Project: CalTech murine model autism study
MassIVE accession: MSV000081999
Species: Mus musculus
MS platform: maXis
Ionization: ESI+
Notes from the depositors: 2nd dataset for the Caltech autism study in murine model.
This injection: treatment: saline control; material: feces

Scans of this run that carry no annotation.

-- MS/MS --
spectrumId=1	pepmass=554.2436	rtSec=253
#MZ | Height %
473.3313 | 4
500.2075 | 15
501.2090 | 5
518.2256 | 12
519.2291 | 6
520.2298 | 3
536.2374 | 11
537.2371 | 3
538.2785 | 6
554.2449 | 100

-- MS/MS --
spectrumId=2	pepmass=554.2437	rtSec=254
#MZ | Height %
87.0445 | 6
188.1571 | 6
454.3315 | 7
500.2145 | 10
501.2216 | 8
518.2260 | 13
536.2384 | 7
542.2628 | 6
552.3256 | 6
554.2472 | 100

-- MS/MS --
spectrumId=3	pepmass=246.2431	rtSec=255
#MZ | Height %
177.0480 | 10
198.9729 | 12
207.1076 | 17
210.0355 | 10
214.1021 | 9
227.0991 | 11
228.2330 | 16
234.1103 | 8
234.1334 | 11
246.2423 | 100

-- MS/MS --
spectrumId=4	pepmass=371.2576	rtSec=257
#MZ | Height %
107.0841 | 8
171.1186 | 8
173.1333 | 8
185.1325 | 7
199.1490 | 11
353.2488 | 16
354.2520 | 10
355.2614 | 15
369.2265 | 10
371.2572 | 100

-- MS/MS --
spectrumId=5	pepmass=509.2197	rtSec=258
#MZ | Height %
159.1160 | 21
355.2607 | 13
371.2580 | 12
373.2572 | 12
411.2493 | 100
412.2556 | 43
429.2664 | 54
464.2428 | 16
481.2472 | 21
507.2977 | 18

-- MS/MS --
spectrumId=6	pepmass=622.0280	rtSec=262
#MZ | Height %
112.1099 | 10
120.0793 | 12
246.9219 | 12
331.9551 | 9
333.9497 | 7
540.0020 | 7
541.3234 | 8
556.2640 | 17
558.0421 | 7
622.0257 | 100

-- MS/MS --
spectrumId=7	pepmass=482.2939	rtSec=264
#MZ | Height %
104.1083 | 12
138.0624 | 13
173.1270 | 11
201.1613 | 20
215.1749 | 22
461.2484 | 11
464.2846 | 100
465.2878 | 26
480.3026 | 14
482.2967 | 27

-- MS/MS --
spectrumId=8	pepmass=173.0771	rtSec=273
#MZ | Height %
90.9024 | 8
122.0205 | 10
132.0034 | 9
139.0239 | 13
150.0117 | 79
151.0135 | 9
151.9365 | 12
153.0152 | 10
154.9704 | 10
173.0773 | 100

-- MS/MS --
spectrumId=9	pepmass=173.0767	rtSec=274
#MZ | Height %
84.9591 | 7
109.1030 | 15
112.9509 | 8
122.0190 | 13
126.9499 | 13
132.0051 | 9
150.0120 | 81
167.0069 | 10
173.0793 | 100

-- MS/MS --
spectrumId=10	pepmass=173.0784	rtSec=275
#MZ | Height %
122.0140 | 11
125.9850 | 8
131.9212 | 8
131.9994 | 9
149.9385 | 9
150.0114 | 44
151.0188 | 9
153.9561 | 9
168.0260 | 8
173.0784 | 100

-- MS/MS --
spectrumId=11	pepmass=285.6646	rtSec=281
#MZ | Height %
206.1159 | 25
215.1174 | 52
224.1244 | 91
233.1297 | 68
242.1350 | 60
251.1402 | 50
260.1450 | 100
263.1516 | 25
272.1550 | 54
283.1603 | 33

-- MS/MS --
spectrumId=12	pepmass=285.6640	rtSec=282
#MZ | Height %
206.1123 | 27
215.1195 | 32
224.1247 | 100
233.1271 | 56
242.1348 | 49
251.1410 | 27
260.1456 | 45
272.1544 | 49
274.1590 | 35
283.1604 | 57

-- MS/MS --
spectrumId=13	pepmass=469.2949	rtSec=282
#MZ | Height %
355.2650 | 35
411.2231 | 25
429.2326 | 33
431.2774 | 47
446.2786 | 100
446.7807 | 52
447.2414 | 91
457.7888 | 87
458.2913 | 38
465.2508 | 31

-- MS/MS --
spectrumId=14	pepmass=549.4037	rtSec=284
#MZ | Height %
133.9719 | 11
427.2726 | 11
475.8028 | 11
496.3541 | 12
509.2803 | 11
521.2787 | 18
526.5061 | 15
526.9977 | 11
547.2993 | 11
549.4012 | 100

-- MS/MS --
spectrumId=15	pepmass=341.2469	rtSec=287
#MZ | Height %
95.0497 | 17
95.0843 | 16
159.1215 | 29
213.1622 | 18
215.1436 | 16
266.1521 | 19
281.2333 | 18
316.6567 | 17
339.2949 | 21
341.2515 | 100

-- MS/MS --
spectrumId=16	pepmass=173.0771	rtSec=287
#MZ | Height %
84.9610 | 4
101.1143 | 6
104.0103 | 5
131.9310 | 5
131.9979 | 11
149.9392 | 5
150.0130 | 44
151.0163 | 6
173.0777 | 100

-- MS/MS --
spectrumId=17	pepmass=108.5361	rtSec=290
#MZ | Height %
87.0023 | 32
96.0099 | 18
97.5098 | 20
98.5129 | 100
98.6512 | 9
98.8246 | 6
98.9158 | 7
106.5223 | 18

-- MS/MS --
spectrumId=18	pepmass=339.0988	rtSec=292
#MZ | Height %
109.0983 | 26
164.0489 | 35
237.0667 | 25
247.0480 | 26
249.0650 | 25
265.0609 | 65
293.0495 | 100
295.1117 | 28
337.1013 | 44
339.1016 | 50

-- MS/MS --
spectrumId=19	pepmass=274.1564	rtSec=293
#MZ | Height %
95.0830 | 25
187.1112 | 26
196.0911 | 31
215.1209 | 34
224.1252 | 85
233.1303 | 87
242.1375 | 48
263.1523 | 44
272.1564 | 100
274.1565 | 37

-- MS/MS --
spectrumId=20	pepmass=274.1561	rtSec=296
#MZ | Height %
215.1169 | 29
223.1019 | 28
224.1019 | 21
224.1244 | 100
233.1276 | 23
254.1546 | 21
262.8067 | 29
263.1523 | 67
264.8618 | 21
272.1634 | 23

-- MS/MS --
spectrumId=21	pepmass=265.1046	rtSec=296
#MZ | Height %
85.0651 | 6
159.1151 | 6
206.1122 | 8
215.1357 | 5
224.1241 | 24
233.1291 | 7
242.1344 | 20
254.1400 | 11
263.1529 | 7
265.1021 | 100

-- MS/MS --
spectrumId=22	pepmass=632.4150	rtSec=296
#MZ | Height %
255.2080 | 10
355.2693 | 19
373.2745 | 9
447.2416 | 20
448.2484 | 15
465.2491 | 17
483.2684 | 13
596.8948 | 9
614.4094 | 19
632.4134 | 100

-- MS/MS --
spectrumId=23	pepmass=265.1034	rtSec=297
#MZ | Height %
133.0978 | 14
167.0392 | 12
215.0221 | 11
221.1915 | 11
224.1245 | 17
233.1256 | 21
236.1306 | 16
242.1275 | 12
262.7846 | 12
265.1040 | 100

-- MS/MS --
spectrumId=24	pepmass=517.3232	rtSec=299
#MZ | Height %
147.1150 | 28
173.1343 | 30
211.1469 | 27
339.2762 | 29
464.2811 | 100
465.2820 | 26
482.2973 | 24
499.2966 | 40
500.3100 | 93
501.3105 | 39

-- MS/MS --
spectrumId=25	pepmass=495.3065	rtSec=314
#MZ | Height %
119.0846 | 8
302.1298 | 6
373.2788 | 10
397.2729 | 9
437.2992 | 10
438.3044 | 7
439.0167 | 6
439.3267 | 10
493.2259 | 6
495.3093 | 100

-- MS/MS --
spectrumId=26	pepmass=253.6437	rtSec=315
#MZ | Height %
95.0874 | 28
137.0258 | 23
146.0674 | 25
168.0904 | 24
176.0659 | 25
206.1217 | 32
224.1244 | 99
233.1306 | 56
242.1348 | 100
251.1425 | 94

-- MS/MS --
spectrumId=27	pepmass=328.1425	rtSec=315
#MZ | Height %
209.1138 | 16
215.1044 | 15
238.1094 | 27
268.1222 | 38
275.1293 | 20
280.1172 | 16
289.1274 | 19
298.1269 | 56
310.1328 | 31
328.1410 | 100

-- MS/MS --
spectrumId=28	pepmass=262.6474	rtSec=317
#MZ | Height %
149.1329 | 14
164.0751 | 12
170.0851 | 16
206.1068 | 13
215.1192 | 15
224.1260 | 32
233.1288 | 44
242.1340 | 100
251.1378 | 23
261.1176 | 23

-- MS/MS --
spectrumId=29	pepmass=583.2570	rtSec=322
#MZ | Height %
142.9389 | 8
177.0498 | 8
229.0764 | 8
253.1369 | 8
269.1269 | 10
297.1213 | 58
299.1316 | 17
450.2056 | 12
580.3357 | 8
583.2527 | 100

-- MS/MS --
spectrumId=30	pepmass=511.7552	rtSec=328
#MZ | Height %
85.0277 | 18
203.1848 | 16
455.8228 | 16
469.2621 | 18
481.0974 | 17
491.7419 | 31
500.2467 | 100
500.7419 | 67
501.2491 | 16
509.3205 | 20

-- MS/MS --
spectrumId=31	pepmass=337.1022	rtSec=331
#MZ | Height %
95.0886 | 13
172.0858 | 15
245.0641 | 10
257.2018 | 11
275.1580 | 11
276.9210 | 10
303.6671 | 13
307.1783 | 11
335.0138 | 11
337.1057 | 100

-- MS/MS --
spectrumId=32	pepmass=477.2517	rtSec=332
#MZ | Height %
357.2821 | 8
413.2414 | 11
414.2369 | 7
431.2499 | 19
432.2474 | 15
449.2544 | 100
450.2646 | 26
451.2628 | 11
475.2482 | 9
477.2535 | 15

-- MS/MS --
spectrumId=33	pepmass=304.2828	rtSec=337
#MZ | Height %
85.0952 | 10
113.0521 | 9
118.0839 | 14
122.0785 | 16
123.0876 | 11
151.0754 | 28
167.0341 | 9
251.1427 | 13
260.1747 | 9
304.2853 | 100

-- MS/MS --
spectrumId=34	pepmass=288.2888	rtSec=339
#MZ | Height %
88.0762 | 14
131.0011 | 10
177.0072 | 10
224.1424 | 10
241.1981 | 13
259.0917 | 10
265.8201 | 11
266.1660 | 12
271.1153 | 11
288.2912 | 100

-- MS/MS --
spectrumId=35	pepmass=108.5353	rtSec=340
#MZ | Height %
86.0082 | 60
87.0054 | 90
96.0077 | 100
99.0167 | 92

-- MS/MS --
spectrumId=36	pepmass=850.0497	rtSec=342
#MZ | Height %
451.9569 | 4
655.9711 | 4
675.9756 | 13
676.9859 | 5
693.9801 | 5
774.9797 | 4
807.9988 | 100
808.9977 | 16
847.9623 | 4
850.0559 | 29

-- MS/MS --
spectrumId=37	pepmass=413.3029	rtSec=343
#MZ | Height %
95.0824 | 15
119.0863 | 55
157.0996 | 22
171.1107 | 18
225.1655 | 19
392.2769 | 16
395.2897 | 44
395.3364 | 19
396.2973 | 20
413.3073 | 100

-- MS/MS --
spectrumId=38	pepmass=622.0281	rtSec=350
#MZ | Height %
230.0398 | 7
246.9214 | 6
289.9446 | 5
292.9158 | 5
337.2361 | 11
477.9873 | 8
537.9894 | 5
540.0013 | 6
579.3380 | 7
622.0294 | 100

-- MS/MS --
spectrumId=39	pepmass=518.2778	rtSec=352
#MZ | Height %
413.2411 | 65
431.2472 | 80
432.2483 | 25
449.2574 | 68
450.2583 | 19
467.2661 | 72
468.2725 | 24
495.2664 | 100
496.2693 | 33
513.2693 | 19

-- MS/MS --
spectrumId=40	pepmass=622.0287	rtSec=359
#MZ | Height %
79.0611 | 8
190.9775 | 5
331.9508 | 6
411.1374 | 7
415.2595 | 5
417.1941 | 5
540.0256 | 6
581.2507 | 10
619.3909 | 16
622.0251 | 100

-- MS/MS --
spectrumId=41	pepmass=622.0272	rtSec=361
#MZ | Height %
287.9427 | 6
312.9576 | 10
331.0437 | 7
331.9626 | 6
391.9850 | 7
478.0009 | 9
527.0735 | 6
558.0166 | 14
619.3915 | 11
622.0241 | 100

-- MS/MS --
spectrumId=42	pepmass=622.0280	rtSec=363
#MZ | Height %
185.9478 | 5
204.9668 | 6
243.9340 | 6
246.9219 | 7
267.9478 | 8
287.9425 | 5
415.9669 | 6
540.0038 | 8
620.4201 | 7
622.0305 | 100

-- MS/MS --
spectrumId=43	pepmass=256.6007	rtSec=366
#MZ | Height %
135.0784 | 100
158.9970 | 20
169.2116 | 15
178.0597 | 46
193.0406 | 17
225.0146 | 26
235.2142 | 15
236.0885 | 46
245.0925 | 57
254.1002 | 42

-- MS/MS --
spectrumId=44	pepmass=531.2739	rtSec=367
#MZ | Height %
91.0551 | 6
111.0444 | 4
118.0865 | 12
119.0848 | 100
120.0882 | 9
133.0652 | 16
135.0751 | 4
263.1268 | 12
397.2038 | 4
531.2732 | 20

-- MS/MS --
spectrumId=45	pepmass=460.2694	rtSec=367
#MZ | Height %
107.0865 | 9
119.0839 | 100
120.0872 | 11
135.0787 | 32
141.0177 | 6
187.1537 | 7
281.1387 | 20
415.2081 | 64
416.2111 | 9
458.3577 | 8

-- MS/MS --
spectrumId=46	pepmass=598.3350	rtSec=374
#MZ | Height %
162.0529 | 39
185.1297 | 7
190.0484 | 15
208.0605 | 100
209.0605 | 10
355.2635 | 38
462.2766 | 7
577.3029 | 6
580.3141 | 11
598.3342 | 9

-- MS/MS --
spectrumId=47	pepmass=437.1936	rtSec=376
#MZ | Height %
84.0782 | 5
171.1133 | 7
185.1245 | 6
214.1762 | 5
298.2524 | 5
303.0959 | 5
393.2119 | 5
393.3225 | 6
416.3740 | 5
437.1935 | 100

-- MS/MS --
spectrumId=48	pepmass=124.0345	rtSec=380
#MZ | Height %
80.0515 | 100
96.9317 | 92
106.0222 | 92
113.0341 | 42

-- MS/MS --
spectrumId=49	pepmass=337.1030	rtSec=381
#MZ | Height %
133.0610 | 6
197.0002 | 3
279.3402 | 4
281.1831 | 3
306.1723 | 4
307.7032 | 4
313.1844 | 5
331.2283 | 4
335.2165 | 15
337.1027 | 100

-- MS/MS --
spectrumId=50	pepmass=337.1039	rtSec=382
#MZ | Height %
169.0475 | 7
187.0594 | 7
188.0962 | 7
213.1637 | 8
265.0595 | 7
274.0379 | 8
306.1808 | 10
307.6766 | 10
335.2153 | 49
337.1037 | 100

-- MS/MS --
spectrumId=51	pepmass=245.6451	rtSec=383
#MZ | Height %
95.0852 | 39
161.1150 | 28
170.0774 | 36
199.1454 | 35
206.1137 | 31
216.1231 | 42
225.1346 | 85
234.1369 | 100
236.8012 | 36
243.1445 | 42

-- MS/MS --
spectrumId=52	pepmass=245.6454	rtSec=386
#MZ | Height %
171.0301 | 63
184.0800 | 54
191.0996 | 100
200.1042 | 49
216.1271 | 82
225.0722 | 55
225.1327 | 66
227.1380 | 51
234.1400 | 49
237.1364 | 64

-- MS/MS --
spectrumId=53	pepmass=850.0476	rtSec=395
#MZ | Height %
149.0691 | 5
246.9225 | 6
322.2777 | 5
555.3195 | 6
675.9720 | 18
694.0044 | 8
807.9247 | 6
807.9989 | 100
808.9979 | 27
850.0465 | 46

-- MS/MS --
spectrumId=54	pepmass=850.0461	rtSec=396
#MZ | Height %
181.9607 | 4
451.9485 | 7
563.9785 | 6
663.2714 | 4
675.9819 | 21
677.9313 | 4
807.9987 | 100
809.0032 | 14
810.0104 | 11
850.0471 | 41

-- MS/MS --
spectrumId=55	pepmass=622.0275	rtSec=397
#MZ | Height %
195.1172 | 4
300.3039 | 4
351.9865 | 4
393.9725 | 5
413.9890 | 4
476.0070 | 5
477.9826 | 7
539.9926 | 5
575.0161 | 5
622.0294 | 100

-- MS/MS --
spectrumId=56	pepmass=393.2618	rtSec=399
#MZ | Height %
84.0637 | 5
115.0447 | 5
175.1444 | 6
187.1564 | 4
301.1725 | 5
349.9662 | 4
386.2630 | 4
391.2419 | 55
391.3136 | 5
393.2613 | 100

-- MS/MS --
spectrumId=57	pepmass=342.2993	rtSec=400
#MZ | Height %
133.9288 | 20
177.9573 | 16
218.0445 | 17
273.2597 | 18
280.2640 | 26
287.9695 | 16
298.2748 | 43
335.2433 | 17
340.0543 | 18
342.2958 | 100

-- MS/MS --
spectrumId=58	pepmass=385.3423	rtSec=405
#MZ | Height %
84.0798 | 25
91.0513 | 15
120.0529 | 17
129.1024 | 17
130.0877 | 40
147.1122 | 28
197.0965 | 17
323.2610 | 17
352.7256 | 18
385.3403 | 100

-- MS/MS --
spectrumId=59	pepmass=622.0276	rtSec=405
#MZ | Height %
170.0641 | 5
353.9553 | 5
470.2561 | 5
533.3174 | 9
534.3303 | 6
539.9968 | 13
564.9694 | 6
576.3246 | 6
609.1774 | 5
622.0275 | 100

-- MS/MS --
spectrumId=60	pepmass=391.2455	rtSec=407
#MZ | Height %
107.0527 | 5
189.1622 | 5
221.0558 | 5
246.9480 | 5
324.1756 | 5
334.1176 | 6
345.2674 | 7
361.9270 | 5
389.2516 | 6
391.2469 | 100

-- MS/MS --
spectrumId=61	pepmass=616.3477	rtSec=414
#MZ | Height %
286.0697 | 100
313.2749 | 24
421.3062 | 17
460.7690 | 17
473.1890 | 18
549.3056 | 42
598.2665 | 19
598.3283 | 31
613.4128 | 22
616.3478 | 91

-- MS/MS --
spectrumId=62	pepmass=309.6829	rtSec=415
#MZ | Height %
91.0533 | 31
150.0793 | 22
184.0739 | 26
185.0486 | 22
257.1473 | 51
259.1354 | 23
296.6777 | 26
298.1725 | 100
298.6772 | 49
307.6899 | 24

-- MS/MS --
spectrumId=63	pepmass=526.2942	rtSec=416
#MZ | Height %
156.0381 | 16
172.9491 | 16
184.0712 | 16
280.1292 | 16
385.2637 | 28
457.7422 | 15
479.2116 | 17
480.2090 | 20
523.3434 | 32
526.2943 | 100

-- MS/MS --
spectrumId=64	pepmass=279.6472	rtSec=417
#MZ | Height %
104.1085 | 74
118.9191 | 20
136.9322 | 32
154.9417 | 22
172.9538 | 21
184.0720 | 100
198.9690 | 26
216.9764 | 27
240.0994 | 30
273.0010 | 21

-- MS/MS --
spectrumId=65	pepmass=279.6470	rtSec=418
#MZ | Height %
104.1089 | 41
112.9924 | 34
118.9164 | 30
125.0011 | 28
167.0427 | 35
184.0724 | 100
185.0779 | 23
198.9659 | 29
228.9789 | 32
240.1066 | 36

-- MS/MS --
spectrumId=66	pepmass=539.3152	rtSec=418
#MZ | Height %
86.0964 | 20
104.1080 | 80
184.0728 | 13
198.9692 | 12
337.2742 | 12
483.2504 | 100
484.2549 | 26
497.3555 | 28
498.3612 | 21
539.3134 | 71

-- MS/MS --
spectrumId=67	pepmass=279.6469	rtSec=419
#MZ | Height %
104.1057 | 75
111.1215 | 28
123.1137 | 25
124.9982 | 32
136.9319 | 54
167.0458 | 40
172.9506 | 27
184.0721 | 100
198.9678 | 51
216.9778 | 33

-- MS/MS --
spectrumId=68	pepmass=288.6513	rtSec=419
#MZ | Height %
85.1010 | 19
143.0759 | 20
159.0294 | 19
174.9921 | 23
184.0730 | 100
232.9429 | 21
240.0948 | 23
252.9554 | 21
262.0073 | 20
287.1248 | 26

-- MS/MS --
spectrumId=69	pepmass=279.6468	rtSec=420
#MZ | Height %
104.1108 | 94
163.1455 | 54
172.9492 | 98
177.0717 | 60
184.0782 | 100
185.0993 | 64
199.9764 | 66
228.9828 | 86
235.0163 | 74
240.1041 | 74

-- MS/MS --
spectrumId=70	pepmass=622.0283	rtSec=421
#MZ | Height %
233.0682 | 8
331.9442 | 9
393.9617 | 7
455.9927 | 11
475.9983 | 9
544.2959 | 7
619.3511 | 10
619.3929 | 8
620.3787 | 9
622.0291 | 100

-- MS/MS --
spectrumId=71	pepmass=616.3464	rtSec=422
#MZ | Height %
109.0302 | 11
140.0662 | 28
207.0070 | 11
243.0321 | 10
279.8144 | 10
286.0671 | 58
399.6750 | 11
595.3541 | 10
605.8049 | 10
616.3446 | 100

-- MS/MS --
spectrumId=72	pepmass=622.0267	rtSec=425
#MZ | Height %
247.9286 | 8
287.9479 | 8
290.9328 | 6
291.9427 | 9
360.1742 | 6
371.1005 | 7
540.0054 | 15
561.3042 | 7
619.3718 | 8
622.0297 | 100

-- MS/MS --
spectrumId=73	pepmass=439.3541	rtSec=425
#MZ | Height %
135.1143 | 17
137.1314 | 11
191.1515 | 11
191.1788 | 22
201.1620 | 12
203.1766 | 28
204.1805 | 11
247.1711 | 19
329.1557 | 16
439.3580 | 100

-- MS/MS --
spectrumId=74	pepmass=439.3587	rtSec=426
#MZ | Height %
119.0874 | 14
133.0986 | 22
149.1287 | 14
158.0927 | 17
175.1204 | 18
189.1707 | 15
192.1841 | 15
203.1788 | 14
437.1893 | 12
439.3605 | 100

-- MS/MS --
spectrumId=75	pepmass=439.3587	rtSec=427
#MZ | Height %
133.1007 | 8
135.1196 | 7
163.1494 | 6
175.1198 | 9
191.1792 | 9
201.1612 | 6
203.1791 | 11
205.1922 | 6
437.2849 | 5
439.3587 | 100

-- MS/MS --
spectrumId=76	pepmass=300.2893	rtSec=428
#MZ | Height %
86.0609 | 11
100.0779 | 8
101.0608 | 10
175.1415 | 9
249.1286 | 9
254.2823 | 9
255.1474 | 9
282.0385 | 9
282.2790 | 16
300.2913 | 100

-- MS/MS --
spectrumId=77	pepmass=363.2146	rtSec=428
#MZ | Height %
121.1054 | 8
161.0940 | 8
272.1476 | 9
284.0058 | 8
289.1308 | 9
345.1954 | 9
354.7580 | 8
355.9326 | 7
361.2263 | 9
363.2147 | 100

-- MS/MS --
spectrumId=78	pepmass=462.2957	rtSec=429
#MZ | Height %
95.0834 | 10
135.1144 | 12
248.2440 | 10
297.1625 | 12
388.2648 | 13
403.0435 | 9
425.3183 | 11
439.8256 | 9
444.2908 | 11
462.3023 | 100

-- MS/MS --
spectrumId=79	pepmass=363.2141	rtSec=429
#MZ | Height %
149.1304 | 7
156.0352 | 6
225.0028 | 6
249.0927 | 7
258.1591 | 7
277.1465 | 6
320.7235 | 8
340.7360 | 6
361.2365 | 14
363.2134 | 100

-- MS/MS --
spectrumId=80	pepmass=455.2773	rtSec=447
#MZ | Height %
109.0996 | 18
155.0098 | 80
173.0186 | 14
229.0464 | 49
259.1689 | 16
283.2591 | 15
409.3070 | 19
410.3209 | 15
438.3193 | 22
455.2749 | 100

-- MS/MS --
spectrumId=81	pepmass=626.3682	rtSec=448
#MZ | Height %
243.0251 | 29
268.0510 | 23
269.9403 | 15
286.0666 | 96
292.2973 | 45
293.2999 | 19
310.3111 | 16
534.3206 | 16
623.0198 | 14
626.3679 | 100

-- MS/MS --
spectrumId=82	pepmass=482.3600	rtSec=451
#MZ | Height %
86.0968 | 16
104.1064 | 35
124.9996 | 12
140.0682 | 20
181.0234 | 9
184.0741 | 58
313.2737 | 8
339.2846 | 23
480.3430 | 100
482.3627 | 78

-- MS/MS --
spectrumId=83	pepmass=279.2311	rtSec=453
#MZ | Height %
81.0703 | 20
83.0848 | 18
95.0848 | 17
109.0986 | 18
111.1195 | 12
119.0841 | 20
245.2224 | 17
261.2206 | 15
263.2433 | 18
279.2307 | 100

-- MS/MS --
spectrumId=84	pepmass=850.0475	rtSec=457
#MZ | Height %
245.9451 | 5
317.9399 | 5
507.2678 | 7
675.8042 | 5
675.9764 | 20
693.9878 | 7
807.9116 | 6
807.9977 | 100
808.9936 | 12
850.0482 | 41

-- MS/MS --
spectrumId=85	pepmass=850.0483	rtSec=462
#MZ | Height %
471.9652 | 7
655.9729 | 5
675.9869 | 13
693.9824 | 5
695.9786 | 5
757.5324 | 5
807.8908 | 7
808.0018 | 100
809.0018 | 20
850.0416 | 38

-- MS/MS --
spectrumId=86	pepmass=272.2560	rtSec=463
#MZ | Height %
79.0542 | 10
85.0985 | 9
136.9138 | 8
137.1279 | 11
149.0095 | 10
239.2403 | 10
244.2590 | 30
248.0218 | 9
254.2491 | 14
272.2564 | 100

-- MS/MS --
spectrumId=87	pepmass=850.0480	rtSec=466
#MZ | Height %
185.9467 | 7
473.2957 | 7
491.3001 | 7
503.9295 | 6
552.2321 | 5
563.9651 | 5
675.9918 | 10
807.9993 | 100
809.0079 | 15
850.0441 | 32

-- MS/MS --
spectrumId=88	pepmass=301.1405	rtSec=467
#MZ | Height %
109.0999 | 14
114.0535 | 14
176.0436 | 17
239.2380 | 16
256.1529 | 14
263.2408 | 19
281.0946 | 14
289.6931 | 16
291.1671 | 15
301.1426 | 100

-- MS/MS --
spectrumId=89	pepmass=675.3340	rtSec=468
#MZ | Height %
87.0453 | 11
98.9837 | 19
99.0443 | 5
173.0197 | 9
207.0016 | 12
225.0130 | 6
243.0316 | 15
281.0433 | 25
317.0632 | 100
318.0689 | 7

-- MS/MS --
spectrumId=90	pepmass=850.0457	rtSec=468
#MZ | Height %
245.9368 | 9
359.9517 | 5
414.2389 | 5
543.9509 | 4
563.9648 | 6
675.9788 | 12
807.8981 | 6
808.0018 | 100
809.0026 | 15
850.0460 | 31

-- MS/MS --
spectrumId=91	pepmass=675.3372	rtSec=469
#MZ | Height %
98.9829 | 9
127.0373 | 9
173.0208 | 7
207.0030 | 20
243.0223 | 9
261.1727 | 6
281.0452 | 17
317.0650 | 100
318.0698 | 13
672.4567 | 14

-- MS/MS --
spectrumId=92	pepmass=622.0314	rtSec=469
#MZ | Height %
168.0017 | 5
246.9256 | 5
260.0649 | 6
289.9450 | 6
329.9513 | 8
393.9678 | 12
477.9887 | 5
585.3038 | 5
619.3057 | 5
622.0283 | 100

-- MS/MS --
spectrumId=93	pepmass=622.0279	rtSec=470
#MZ | Height %
130.0477 | 5
337.2266 | 6
511.2798 | 10
521.2955 | 5
540.0021 | 7
552.7792 | 5
557.2925 | 14
576.2109 | 5
585.3102 | 6
622.0297 | 100

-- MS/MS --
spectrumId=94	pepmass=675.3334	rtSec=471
#MZ | Height %
87.0412 | 7
173.0239 | 11
207.0051 | 10
225.0099 | 6
279.2317 | 11
315.1451 | 7
317.0626 | 100
318.0652 | 16
333.2849 | 8
500.4418 | 8

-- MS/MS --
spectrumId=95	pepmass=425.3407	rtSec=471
#MZ | Height %
119.0867 | 53
133.1029 | 44
137.0953 | 48
163.1471 | 34
201.1611 | 65
205.1639 | 52
321.8816 | 34
367.2985 | 44
407.3281 | 34
425.3438 | 100

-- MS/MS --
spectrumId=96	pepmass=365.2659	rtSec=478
#MZ | Height %
123.0449 | 10
149.0486 | 8
246.9813 | 11
273.0912 | 12
289.0131 | 10
340.7714 | 9
363.1707 | 9
363.2495 | 15
363.2928 | 21
365.2677 | 100

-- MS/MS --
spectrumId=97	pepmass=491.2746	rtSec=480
#MZ | Height %
137.1357 | 9
176.9939 | 10
187.1440 | 8
195.0027 | 10
251.0312 | 9
321.0340 | 6
322.1122 | 6
339.2937 | 12
340.2994 | 9
491.2714 | 100

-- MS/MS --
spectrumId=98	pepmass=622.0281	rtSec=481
#MZ | Height %
248.9165 | 7
319.2192 | 15
320.2212 | 5
349.2292 | 5
372.0506 | 5
444.1928 | 4
497.1532 | 5
531.8123 | 6
619.3677 | 5
622.0278 | 100

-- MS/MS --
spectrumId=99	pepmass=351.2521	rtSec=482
#MZ | Height %
80.9434 | 13
123.0429 | 100
159.1139 | 11
199.1162 | 11
277.2209 | 36
305.2112 | 96
313.0120 | 11
319.1791 | 13
349.2267 | 13
351.2545 | 51

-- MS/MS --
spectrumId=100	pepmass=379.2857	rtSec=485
#MZ | Height %
123.0118 | 7
123.0429 | 100
124.0438 | 12
133.1028 | 10
135.1178 | 8
151.1048 | 6
333.2748 | 12
361.2719 | 96
362.2851 | 17
379.2851 | 41

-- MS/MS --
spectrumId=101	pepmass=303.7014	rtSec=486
#MZ | Height %
119.0884 | 15
154.9425 | 12
228.9775 | 14
260.1707 | 20
270.1466 | 12
280.6886 | 26
289.6890 | 13
292.1927 | 100
292.6939 | 57
303.7049 | 11

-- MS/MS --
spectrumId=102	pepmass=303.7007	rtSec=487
#MZ | Height %
179.0553 | 13
242.1553 | 10
251.1644 | 10
260.1727 | 19
281.1848 | 14
289.6918 | 13
290.1977 | 12
292.1920 | 100
292.6975 | 53
301.1981 | 15

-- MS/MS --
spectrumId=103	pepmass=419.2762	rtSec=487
#MZ | Height %
131.0017 | 3
149.0089 | 9
167.0191 | 6
317.1780 | 4
335.1887 | 8
372.7411 | 3
401.3433 | 4
417.2376 | 6
417.3249 | 6
419.2767 | 100

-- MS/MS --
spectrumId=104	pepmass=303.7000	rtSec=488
#MZ | Height %
97.9917 | 7
199.1472 | 7
251.1671 | 9
272.1834 | 8
289.6923 | 23
290.1913 | 12
292.1919 | 100
292.6931 | 59
293.1944 | 15
301.1950 | 16

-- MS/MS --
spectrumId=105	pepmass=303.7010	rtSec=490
#MZ | Height %
88.0388 | 11
161.0451 | 8
260.1686 | 18
285.2376 | 14
289.6895 | 18
291.1697 | 17
292.1940 | 100
292.6928 | 60
293.1989 | 9
301.2005 | 9

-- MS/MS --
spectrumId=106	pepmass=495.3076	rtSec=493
#MZ | Height %
98.9832 | 19
140.0671 | 9
155.0095 | 100
156.0125 | 5
173.0201 | 39
174.0227 | 4
229.0458 | 65
247.0531 | 10
421.2751 | 4
495.3093 | 69

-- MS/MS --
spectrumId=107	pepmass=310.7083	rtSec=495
#MZ | Height %
97.9894 | 18
135.1122 | 13
240.1622 | 73
249.1666 | 12
287.6899 | 22
296.6969 | 12
299.1999 | 100
299.7046 | 70
300.2038 | 17
308.2024 | 32

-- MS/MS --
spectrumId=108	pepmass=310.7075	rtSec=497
#MZ | Height %
219.1391 | 10
231.1587 | 19
240.1622 | 47
249.1684 | 23
258.1786 | 9
287.6957 | 16
299.2003 | 100
299.7035 | 39
308.2076 | 33
308.7074 | 12

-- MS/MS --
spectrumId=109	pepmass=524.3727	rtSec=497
#MZ | Height %
104.1072 | 25
124.9989 | 11
184.0716 | 63
184.1705 | 7
341.3031 | 34
421.2722 | 13
481.3644 | 100
482.3680 | 41
499.3751 | 10
524.3750 | 87

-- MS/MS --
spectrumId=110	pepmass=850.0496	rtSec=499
#MZ | Height %
246.9241 | 6
319.9339 | 6
431.9456 | 9
455.3356 | 6
543.9633 | 7
563.9717 | 11
675.9818 | 19
808.0010 | 100
809.0071 | 24
850.0400 | 56

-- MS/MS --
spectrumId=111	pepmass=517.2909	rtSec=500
#MZ | Height %
98.9909 | 7
226.1350 | 6
251.0281 | 17
261.1357 | 6
379.3785 | 10
423.3680 | 7
474.2141 | 7
496.8708 | 8
514.3153 | 11
517.2894 | 100

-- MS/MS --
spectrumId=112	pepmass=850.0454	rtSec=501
#MZ | Height %
299.9303 | 5
432.9254 | 5
563.9568 | 10
675.9820 | 8
693.9944 | 6
807.9013 | 7
808.0028 | 100
809.0034 | 24
809.9980 | 5
850.0468 | 31

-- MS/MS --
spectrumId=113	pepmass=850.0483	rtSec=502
#MZ | Height %
245.9383 | 9
451.9543 | 5
563.9612 | 5
583.9860 | 5
655.9723 | 8
675.9750 | 14
808.0001 | 100
809.0035 | 17
846.6209 | 4
850.0413 | 27

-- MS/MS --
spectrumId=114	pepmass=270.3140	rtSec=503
#MZ | Height %
161.1354 | 10
169.0522 | 8
209.1430 | 8
237.0641 | 12
239.1258 | 8
249.1510 | 9
251.1292 | 9
264.9788 | 8
267.9958 | 8
270.3120 | 100

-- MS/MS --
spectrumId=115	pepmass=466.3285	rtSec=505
#MZ | Height %
109.1057 | 11
130.0278 | 12
140.0679 | 23
146.1004 | 12
184.9877 | 11
219.0213 | 13
294.3176 | 53
357.1516 | 11
464.3390 | 14
466.3304 | 100

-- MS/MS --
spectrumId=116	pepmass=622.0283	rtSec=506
#MZ | Height %
173.1736 | 5
193.9072 | 7
213.1334 | 8
322.2430 | 6
393.9709 | 6
540.0024 | 11
555.3011 | 5
561.0762 | 5
619.4395 | 8
622.0278 | 100

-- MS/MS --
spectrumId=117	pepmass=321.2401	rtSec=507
#MZ | Height %
134.9997 | 12
175.1201 | 11
213.0943 | 10
227.1612 | 8
259.1454 | 10
268.1595 | 19
280.1790 | 11
300.6820 | 10
319.2544 | 10
321.2361 | 100

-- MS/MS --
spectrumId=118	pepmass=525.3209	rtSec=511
#MZ | Height %
155.0099 | 10
173.0201 | 9
184.0771 | 11
341.3060 | 13
353.3026 | 100
354.3081 | 22
465.3326 | 5
489.2481 | 4
489.2905 | 11
507.3018 | 8
